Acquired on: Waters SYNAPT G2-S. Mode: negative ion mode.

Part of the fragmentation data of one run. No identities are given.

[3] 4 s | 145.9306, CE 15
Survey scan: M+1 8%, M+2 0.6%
82.322;100

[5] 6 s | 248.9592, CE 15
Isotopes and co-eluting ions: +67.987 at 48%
135.914;100, 160.921;79, 180.911;79, 183.874;62, 184.881;71, 186.872;62

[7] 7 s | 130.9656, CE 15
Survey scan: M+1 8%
62.455;100

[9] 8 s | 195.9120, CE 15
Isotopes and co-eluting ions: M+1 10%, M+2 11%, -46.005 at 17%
112.986;69, 149.909;69, 176.896;100

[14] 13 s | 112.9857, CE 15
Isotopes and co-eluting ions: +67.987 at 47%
77.413;100

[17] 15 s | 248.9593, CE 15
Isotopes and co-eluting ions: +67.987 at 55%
83.077;42, 135.914;61, 156.894;45, 161.908;100, 189.000;73

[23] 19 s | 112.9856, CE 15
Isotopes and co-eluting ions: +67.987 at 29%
112.050;100

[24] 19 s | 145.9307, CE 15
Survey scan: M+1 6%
74.976;100

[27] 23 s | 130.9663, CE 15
57.697;59, 117.760;100

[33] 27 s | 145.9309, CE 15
108.120;100

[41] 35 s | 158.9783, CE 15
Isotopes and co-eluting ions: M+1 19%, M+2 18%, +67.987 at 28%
72.995;100, 87.995;48, 118.485;62

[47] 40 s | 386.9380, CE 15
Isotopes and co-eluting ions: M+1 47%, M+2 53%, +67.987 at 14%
78.959;13, 95.953;12, 96.959;8, 118.942;39, 119.071;6, 166.941;6, 186.928;6, 229.832;8, 238.878;20, 238.886;12, 254.853;19, 254.871;4, 254.914;7, 256.844;5, 260.873;100, 260.883;64, 260.934;5, 261.017;7, 262.867;16, 270.830;5, 276.850;32, 294.828;5, 302.851;4, 322.842;9, 342.832;4, 372.783;7, 374.764;5

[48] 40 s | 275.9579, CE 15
78.960;22, 79.960;4, 92.927;4, 94.926;10, 95.953;17, 96.965;12, 115.838;11, 118.942;100, 120.936;4, 134.915;32, 134.922;5, 154.922;5, 154.928;4, 156.924;9, 170.891;5, 180.010;6, 214.874;10, 238.876;5

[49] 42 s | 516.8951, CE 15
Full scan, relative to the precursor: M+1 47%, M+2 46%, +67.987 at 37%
87.006;22, 92.928;100, 94.925;93, 113.025;21, 124.009;20, 135.030;33, 150.887;19, 152.884;38, 154.064;16, 168.082;18, 176.902;38, 176.912;22, 178.895;30, 210.844;18, 212.839;49, 228.936;22, 234.854;17, 234.868;72, 236.844;22, 236.859;73, 250.841;17, 260.881;34, 261.892;23, 266.805;35, 294.818;25, 302.836;32, 310.790;22, 318.839;22, 334.812;33, 340.834;22, 356.778;20, 376.764;27, 436.764;17, 462.681;20, 485.800;27, 506.908;20

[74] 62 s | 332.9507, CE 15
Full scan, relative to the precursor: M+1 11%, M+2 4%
86.105;13, 87.008;60, 87.121;17, 96.959;69, 96.963;25, 108.992;40, 111.007;8, 111.011;41, 125.023;23, 127.958;14, 133.950;19, 155.949;13, 156.955;43, 157.914;17, 158.936;12, 159.895;11, 160.894;28, 162.896;10, 167.020;100, 167.183;11, 168.895;25, 168.995;15, 181.061;13, 186.914;13, 191.018;46, 198.976;18, 204.869;11, 213.000;15, 219.114;15, 228.943;15, 230.865;11, 234.877;18, 244.945;18, 271.056;27, 286.077;11, 286.799;10

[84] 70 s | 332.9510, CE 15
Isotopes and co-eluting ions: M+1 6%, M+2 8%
87.009;54, 96.960;100, 98.024;18, 101.025;25, 107.050;19, 111.007;20, 111.011;17, 116.018;11, 118.942;21, 119.051;38, 124.019;21, 132.992;47, 134.060;23, 140.987;16, 147.060;18, 147.979;18, 150.016;51, 152.918;17, 158.915;17, 160.983;18, 163.040;22, 167.023;33, 176.979;15, 178.985;16, 179.048;11, 180.022;41, 183.136;23, 214.016;28, 214.963;13, 228.939;36, 236.080;17, 273.100;13, 277.053;11, 285.214;20, 298.011;23, 317.091;25

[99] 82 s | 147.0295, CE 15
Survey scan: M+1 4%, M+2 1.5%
134.020;100

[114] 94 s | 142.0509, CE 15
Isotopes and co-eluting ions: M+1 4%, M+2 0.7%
81.897;77, 98.060;100, 100.078;53, 102.055;100

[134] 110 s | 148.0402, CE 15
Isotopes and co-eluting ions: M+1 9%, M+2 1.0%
92.027;16, 95.015;31, 116.053;24, 120.046;45, 146.023;31, 148.039;100

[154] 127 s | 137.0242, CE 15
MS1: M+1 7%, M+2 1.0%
69.296;100

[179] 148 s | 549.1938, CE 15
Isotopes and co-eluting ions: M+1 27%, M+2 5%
107.051;5, 119.049;5, 121.029;5, 145.061;15, 151.041;59, 152.042;7, 161.061;5, 163.076;17, 168.103;4, 175.021;6, 207.066;78, 212.005;8, 222.125;27, 223.107;4, 230.996;23, 231.998;5, 240.138;9, 241.120;4, 287.022;100, 288.024;11, 295.126;6, 296.131;6, 518.225;10, 519.226;10, 520.233;5

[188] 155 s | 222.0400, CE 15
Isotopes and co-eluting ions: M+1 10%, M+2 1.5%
75.977;27, 119.050;35, 119.088;60, 121.030;100, 131.035;79, 134.063;28, 136.074;30, 144.044;18, 146.060;42, 146.067;23, 159.046;21, 162.054;40, 189.094;26, 193.014;33, 208.019;35

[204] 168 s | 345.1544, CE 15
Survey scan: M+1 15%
85.030;64, 107.051;25, 118.983;53, 141.845;47, 152.965;27, 156.004;49, 157.014;58, 187.008;100, 188.011;32, 202.794;25, 206.811;61, 270.030;34, 287.152;32, 327.136;56, 331.123;27, 345.151;98

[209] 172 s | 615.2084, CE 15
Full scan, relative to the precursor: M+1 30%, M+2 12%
107.050;14, 187.007;100, 188.010;8

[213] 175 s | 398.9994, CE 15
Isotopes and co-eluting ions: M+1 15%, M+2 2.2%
107.050;57, 108.054;19, 160.053;5, 175.075;6, 187.007;100, 188.010;45, 189.003;48, 318.133;6

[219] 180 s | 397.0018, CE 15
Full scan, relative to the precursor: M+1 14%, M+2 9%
96.047;6, 105.032;10, 107.048;4, 107.052;7, 113.023;8, 117.021;8, 143.978;9, 144.048;5, 148.052;8, 159.895;4, 163.078;22, 165.094;5, 166.999;5, 173.097;4, 175.116;7, 187.007;100, 189.004;6, 202.053;4, 203.108;8, 205.085;5, 205.122;7, 205.950;5, 207.095;4, 216.029;10, 219.066;8, 220.067;12, 221.070;6, 221.078;16, 335.668;6

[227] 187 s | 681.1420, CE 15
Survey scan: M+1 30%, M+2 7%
75.009;15, 79.958;17, 114.977;18, 201.097;15, 205.073;21, 207.103;20, 226.051;19, 253.062;30, 257.994;17, 279.160;15, 281.004;14, 291.031;16, 297.062;13, 313.009;14, 313.993;15, 316.061;16, 322.044;43, 328.082;15, 329.119;23, 333.070;14, 350.017;14, 356.071;14, 383.130;45, 385.125;19, 398.061;23, 426.786;16, 432.069;15, 432.209;15, 446.220;17, 509.132;18, 512.234;24, 579.284;17, 613.134;15, 613.177;16, 639.253;18, 681.142;100

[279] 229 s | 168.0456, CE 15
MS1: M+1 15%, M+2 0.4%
81.520;100, 125.019;90, 149.907;86

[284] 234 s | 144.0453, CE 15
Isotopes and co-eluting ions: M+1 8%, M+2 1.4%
106.041;23, 144.044;100, 144.048;48

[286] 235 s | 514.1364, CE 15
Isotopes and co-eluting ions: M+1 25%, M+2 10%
159.045;6, 272.129;100, 273.133;18, 514.136;18
